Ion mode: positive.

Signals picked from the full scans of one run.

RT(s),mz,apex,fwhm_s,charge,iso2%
163,517.676,4.0e3,3,-,-
163,461.267,4.0e3,2,-,-
163,461.013,3.9e3,2,2,-
163,948.460,3.6e3,2,-,-
163,620.829,3.6e3,2,-,-
163,759.371,3.1e3,2,-,-
163,646.337,1.7e4,2,2,-
163,620.328,1.0e4,2,-,-
163,656.077,8.8e3,2,2,-
163,861.447,6.4e3,2,3,-
163,615.824,5.6e3,2,-,-
163,517.476,5.6e3,2,-,-
163,517.273,4.7e3,2,-,-
163,525.262,4.5e3,3,-,-
163,524.861,3.7e3,3,-,-
163,257.975,8.1e3,5,-,-
163,377.179,4.6e3,3,3,-
163,589.306,3.9e3,2,-,-
163,481.257,3.7e3,3,2,-
163,588.910,3.0e3,3,-,-
163,736.127,3.0e3,2,2,-
163,465.922,2.8e3,2,3,-
163,698.375,2.5e3,2,2,-
164,512.260,1.4e4,2,-,-
164,521.245,1.1e4,2,-,-
164,520.994,9.5e3,2,2,-
164,430.266,9.2e3,2,2,-
164,628.335,7.5e3,2,3,-
164,471.757,7.5e3,2,-,-
164,694.321,7.0e3,2,3,-
164,589.106,4.8e3,2,-,-
164,416.997,3.7e3,3,-,-
164,417.200,3.6e3,2,-,-
164,551.630,3.5e3,2,3,-
164,573.309,3.4e3,2,2,-
164,688.997,3.2e3,2,3,-
164,565.263,3.2e3,2,2,-
164,706.966,2.8e3,2,3,-
164,530.732,2.7e3,2,-,-
164,713.849,2.7e3,2,-,-
164,521.747,2.6e3,2,-,-
164,701.648,2.5e3,2,3,-
164,622.319,1.2e4,2,2,-
164,471.508,8.6e3,2,2,-
164,622.070,8.2e3,2,2,-
164,535.087,6.5e3,2,-,-
164,498.059,5.6e3,2,-,-
164,534.687,5.3e3,2,-,-
164,668.604,4.6e3,2,2,-
164,668.354,4.5e3,2,2,-
164,498.261,4.4e3,2,-,-
164,535.285,3.5e3,3,-,-
164,668.850,3.4e3,3,-,-
164,445.907,3.3e3,4,-,-
164,395.710,9.0e3,3,2,-
164,534.889,8.2e3,2,-,-
164,497.859,4.9e3,2,-,-
164,505.932,3.3e3,2,-,-
164,668.103,3.1e3,3,-,-
164,407.524,2.7e3,2,-,-
165,394.875,1.4e4,2,3,-
165,591.810,6.8e3,2,2,-
165,506.270,5.5e3,3,3,-
165,852.914,4.4e3,2,2,-
165,478.236,4.0e3,3,2,-
165,421.755,2.5e3,2,-,-
165,833.939,1.5e4,2,2,-
165,568.947,1.4e4,2,3,-
165,426.963,1.0e4,2,2,-
165,427.213,8.4e3,3,-,-
165,670.843,7.5e3,2,2,-
165,460.213,4.5e3,2,3,-
165,581.594,4.4e3,2,3,-
165,478.487,3.9e3,2,-,-
165,563.620,3.0e3,2,3,-
165,436.446,2.9e3,2,-,-
165,437.235,1.8e4,2,1,-
165,415.253,6.2e3,2,-,-
165,538.531,5.0e3,2,2,-
166,538.784,5.9e3,2,2,-
166,599.389,1.1e4,2,1,-
166,343.539,5.8e3,2,3,-
166,300.200,5.0e3,3,2,-
166,360.238,2.6e3,3,-,-
166,236.999,2.6e3,4,-,-
167,680.353,4.1e3,2,1,-
167,220.023,3.1e3,18,-,-
167,381.150,2.8e3,2,3,-
167,416.200,1.4e4,2,2,-
167,793.442,9.2e3,2,-,-
167,502.264,7.2e3,2,3,-
167,356.685,6.3e3,2,2,-
167,277.802,5.5e3,2,3,-
167,571.218,3.9e3,2,-,-
167,106.088,2.8e3,2,-,-
167,552.747,2.6e3,2,2,-
167,593.329,2.6e3,2,-,-
167,489.538,2.5e3,2,2,-
167,271.920,3.1e3,3,-,-
167,443.823,2.7e3,2,-,-
167,554.279,2.7e3,4,-,-
167,239.969,8.7e3,5,-,-
167,644.990,8.6e3,2,3,-
167,443.424,3.3e3,2,-,-
167,507.261,3.3e3,3,-,-
167,372.678,2.7e3,2,2,-
168,615.299,1.6e4,2,2,-
168,446.241,6.6e3,3,3,-
168,794.438,5.4e3,3,2,-
168,443.627,4.5e3,2,-,-
168,215.092,3.9e3,29,-,-
168,423.183,3.7e3,2,3,-
168,542.287,3.7e3,3,2,-
168,706.398,3.0e3,2,-,-
168,305.151,7.4e3,2,2,-
168,753.361,6.1e3,2,2,-
168,522.632,4.6e3,3,3,-
168,457.200,4.5e3,3,-,-
168,345.187,4.2e3,2,2,-
168,515.226,2.6e3,2,3,-
168,640.338,1.8e4,2,-,-
168,640.540,1.2e4,2,-,-
168,639.939,1.2e4,2,1,-
168,609.296,1.1e4,2,1,-
168,533.619,1.1e4,2,3,-
168,447.750,8.4e3,2,2,-
168,533.449,6.6e3,2,3,-
168,700.366,6.6e3,2,3,-
168,640.741,5.6e3,2,-,-
168,799.918,5.0e3,2,2,-
168,800.170,4.6e3,2,-,-
168,544.615,3.4e3,3,3,-
168,656.322,2.8e3,2,-,-
168,799.669,2.8e3,2,1,-
168,535.013,2.6e3,1,-,-
169,525.780,7.9e3,2,-,-
169,525.529,6.6e3,2,2,-
169,618.124,5.2e3,3,3,-
169,439.223,5.2e3,2,3,-
169,529.963,4.5e3,3,-,-
169,741.545,4.0e3,3,-,-
169,617.955,3.5e3,3,3,-
169,443.267,3.5e3,3,-,-
169,530.107,3.4e3,3,-,-
169,741.945,3.0e3,3,-,-
169,239.966,8.5e3,8,-,-
169,741.745,4.2e3,3,-,-
169,648.801,4.0e3,3,-,-
169,530.252,3.0e3,2,-,-
169,778.360,2.7e3,3,-,-
169,483.912,4.1e3,2,3,-
170,648.967,1.2e4,3,3,-
170,655.460,2.5e3,3,-,-
170,698.994,2.5e3,2,-,-
170,778.757,1.4e4,3,1,-
170,686.009,9.0e3,2,3,-
170,778.556,7.7e3,3,1,-
170,973.191,5.1e3,3,2,-
170,557.116,4.2e3,3,-,-
170,524.244,4.1e3,2,2,-
170,972.942,2.8e3,3,2,-
170,524.498,2.6e3,1,-,-
170,486.978,2.5e3,3,2,-
170,778.957,1.5e4,3,-,-
170,556.544,1.3e4,3,-,-
170,556.686,1.2e4,3,-,-
170,481.262,1.2e4,2,-,-
170,779.157,1.1e4,3,-,-
170,556.831,1.1e4,3,-,-
170,721.275,8.5e3,2,2,-
170,556.401,8.0e3,4,-,-
170,779.359,7.7e3,3,-,-
170,556.972,7.4e3,3,-,-
170,529.332,5.9e3,2,-,-
170,721.773,5.8e3,2,2,-
170,740.250,5.6e3,2,2,-
170,786.547,3.9e3,3,-,-
170,682.365,3.8e3,3,2,-
170,786.349,3.5e3,3,-,-
170,459.280,2.9e3,2,-,-
170,487.350,2.9e3,2,-,-
170,576.624,2.6e3,2,3,-
170,676.139,2.5e3,4,-,-
171,814.306,1.4e4,2,2,-
171,747.910,1.3e4,2,2,-
171,555.857,7.4e3,2,3,-
171,538.333,6.9e3,2,-,-
171,833.279,5.6e3,2,2,-
171,511.928,5.5e3,1,-,-
171,585.811,4.9e3,2,2,-
171,487.226,3.4e3,3,-,-
171,487.104,3.3e3,3,-,-
171,383.947,3.2e3,2,-,-
171,786.749,2.8e3,3,-,-
171,568.504,2.7e3,2,3,-
171,655.622,2.6e3,3,-,-
171,235.181,8.1e3,3,-,-
171,676.308,5.1e3,3,3,-
171,703.849,4.5e3,2,-,-
171,748.672,3.8e3,4,-,-
171,676.476,6.8e3,3,-,-
171,769.914,5.5e3,2,2,-
171,526.259,4.4e3,2,3,-
171,811.565,3.9e3,3,-,-
171,811.364,3.8e3,3,-,-
171,580.126,3.6e3,3,-,-
171,811.769,3.5e3,3,-,-
171,615.714,3.3e3,3,-,-
171,615.566,3.1e3,3,-,-
171,700.842,3.0e3,3,2,-
171,394.948,2.8e3,2,-,-
171,482.220,2.7e3,2,3,-
171,395.201,2.5e3,2,-,-
172,648.332,3.8e3,2,-,-
172,676.809,3.4e3,3,-,-
172,618.720,3.3e3,2,-,-
172,618.517,3.3e3,2,-,-
172,423.223,3.1e3,2,-,-
172,861.588,3.0e3,3,-,-
172,717.827,2.9e3,4,3,-
172,615.853,2.7e3,3,-,-
172,748.839,9.1e3,4,-,-
172,392.944,6.3e3,3,-,-
172,717.995,4.9e3,4,3,-
172,898.402,4.4e3,4,-,-
172,648.131,4.1e3,3,-,-
172,388.443,2.9e3,2,2,-
172,648.531,2.8e3,2,-,-
172,523.590,1.3e4,2,-,-
172,749.000,1.3e4,3,3,-
172,642.148,8.8e3,3,-,-
172,579.590,7.9e3,2,3,-
172,898.598,7.4e3,3,1,-
172,642.005,5.5e3,4,-,-
172,565.603,5.4e3,2,3,-
172,434.946,5.1e3,2,2,-
172,435.196,4.6e3,2,-,-
172,554.265,4.3e3,3,3,-
172,784.879,3.7e3,2,-,-
172,518.265,3.5e3,2,3,-
172,536.238,3.3e3,3,-,-
172,861.794,2.7e3,3,-,-
172,500.191,2.5e3,1,-,-
172,452.251,1.6e4,2,2,-
172,643.817,1.1e4,2,2,-
172,642.290,1.0e4,3,-,-
172,749.502,9.4e3,3,-,-
172,622.808,7.4e3,3,2,-
172,643.567,6.9e3,2,2,-
172,603.821,4.2e3,2,-,-
172,625.664,3.3e3,2,3,-
172,906.392,3.2e3,3,-,-
172,502.616,2.9e3,2,3,-
172,858.419,2.7e3,2,-,-
172,597.784,2.7e3,5,2,-
172,471.226,2.6e3,2,-,-
172,717.138,2.5e3,4,-,-
172,653.304,2.5e3,2,-,-
173,749.169,1.6e4,3,-,-
173,623.063,1.1e4,2,2,-
173,642.433,8.4e3,3,-,-
173,898.800,7.1e3,3,-,-
173,899.001,7.0e3,3,-,-
173,469.500,6.5e3,2,2,-
173,642.577,6.4e3,3,-,-
173,785.387,6.3e3,3,2,-
173,536.581,5.7e3,2,3,-
173,457.519,5.6e3,2,2,-
173,457.769,5.5e3,3,-,-
173,393.952,5.4e3,2,-,-
173,899.202,5.2e3,4,-,-
173,402.686,4.7e3,3,-,-
173,436.664,4.2e3,2,2,-
173,474.909,3.9e3,2,-,-
173,402.937,3.8e3,2,-,-
173,858.085,3.7e3,2,-,-
173,717.542,3.6e3,3,-,-
173,749.832,3.2e3,3,-,-
173,609.687,3.1e3,3,3,-
173,830.076,3.0e3,2,3,-
173,439.547,3.0e3,3,3,-
173,622.813,8.8e3,3,2,-
173,469.750,5.0e3,3,-,-
173,632.297,4.2e3,2,2,-
173,597.952,4.0e3,3,3,-
173,499.596,3.9e3,2,3,-
173,642.718,3.7e3,3,-,-
173,749.842,3.5e3,3,-,-
173,632.549,2.9e3,2,-,-
173,899.397,2.9e3,3,-,-
173,755.492,2.8e3,3,-,-
173,755.658,2.5e3,3,-,-
173,585.283,8.4e3,2,2,-
173,468.430,7.4e3,2,-,-
173,585.034,7.3e3,2,2,-
173,468.227,5.5e3,2,-,-
173,468.628,4.9e3,2,-,-
173,231.910,4.6e3,3,-,-
173,717.338,4.2e3,4,-,-
173,695.343,3.2e3,2,-,-
173,176.558,2.8e3,3,-,-
174,598.121,4.0e3,4,-,-
174,685.310,3.5e3,2,1,-
174,725.375,3.2e3,3,3,-
174,468.830,2.7e3,3,-,-
174,742.869,2.7e3,2,2,-
174,500.281,1.3e4,2,2,-
174,707.376,9.5e3,2,-,-
174,565.500,6.8e3,2,-,-
174,716.360,6.5e3,2,2,-
174,685.711,6.3e3,2,-,-
174,685.509,5.9e3,2,-,-
174,685.911,4.5e3,2,-,-
174,671.952,4.2e3,2,-,-
174,856.884,4.2e3,2,-,-
174,573.489,4.0e3,2,-,-
174,856.637,3.9e3,3,2,-
174,672.151,3.7e3,2,-,-
174,165.046,3.6e3,156,-,-
174,573.091,3.4e3,2,-,-
174,671.748,2.9e3,3,-,-
174,686.114,2.8e3,2,-,-
174,346.511,2.8e3,3,-,-
174,519.257,2.7e3,1,-,-
174,504.092,2.6e3,3,-,-
174,672.350,2.6e3,3,-,-
174,629.608,2.6e3,3,-,-
174,706.625,1.4e4,2,2,-
174,565.905,8.5e3,2,-,-
174,565.704,8.5e3,2,-,-
174,716.109,4.2e3,2,2,-
174,566.104,4.1e3,2,-,-
174,941.827,3.9e3,2,3,-
174,503.888,2.9e3,3,-,-
174,566.301,2.6e3,2,-,-
175,525.291,8.6e3,2,-,-
175,573.294,4.9e3,3,-,-
175,494.275,6.0e3,2,2,-
175,583.792,2.7e3,3,-,-
175,308.126,1.2e4,2,2,-
175,239.966,9.5e3,11,-,-
175,329.853,4.6e3,2,3,-
175,697.822,2.9e3,4,3,-
175,599.279,2.7e3,2,-,-
176,212.119,6.4e3,2,-,-
176,471.260,1.1e4,3,-,-
176,471.010,1.0e4,3,2,-
176,331.651,8.7e3,2,2,-
176,627.676,5.8e3,2,3,-
176,604.311,6.8e3,2,3,-
176,304.213,4.8e3,3,-,-
176,632.959,4.0e3,3,3,-
176,707.349,3.9e3,2,2,-
176,705.393,3.2e3,2,2,-
177,528.788,6.3e3,2,2,-
177,471.903,5.1e3,3,3,-
177,475.225,5.1e3,2,-,-
177,186.036,2.8e3,144,-,-
177,400.241,1.3e4,3,3,-
177,599.853,7.3e3,3,2,-
177,610.845,6.8e3,2,2,-
177,474.974,4.6e3,2,2,-
177,621.834,3.1e3,2,2,-
177,728.814,3.0e3,2,2,-
177,271.916,2.9e3,5,-,-
177,661.318,2.6e3,2,-,-
177,709.844,1.6e4,2,2,-
177,486.215,6.3e3,3,3,-
177,514.802,4.7e3,2,2,-
177,648.333,4.4e3,2,3,-
177,602.525,4.0e3,2,-,-
177,602.727,3.2e3,2,-,-
177,256.954,2.8e3,26,-,-
178,537.802,1.6e4,2,2,-
178,579.921,3.5e3,2,3,-
178,599.976,3.4e3,3,-,-
178,567.248,5.7e3,2,2,-
178,567.500,4.4e3,2,-,-
178,503.766,4.2e3,3,2,-
178,755.662,3.9e3,2,3,-
178,177.955,2.5e3,7,-,-
178,384.207,3.2e3,2,3,-
178,685.356,2.5e3,2,2,-
178,564.358,1.5e4,2,1,-
178,569.318,7.1e3,2,-,-
178,575.805,3.1e3,1,2,-
179,761.144,1.5e4,2,2,-
179,609.117,1.2e4,2,-,-
179,609.318,1.0e4,2,-,-
179,760.893,9.5e3,2,2,-
179,608.916,6.6e3,2,1,-
179,609.518,6.5e3,2,-,-
179,770.629,4.0e3,2,-,-
179,616.704,3.5e3,2,-,-
179,609.718,3.1e3,2,-,-
179,616.911,2.8e3,3,-,-
179,616.510,2.6e3,2,-,-
179,618.082,2.5e3,2,-,-
179,652.685,9.8e3,2,3,-
179,468.966,9.5e3,3,-,-
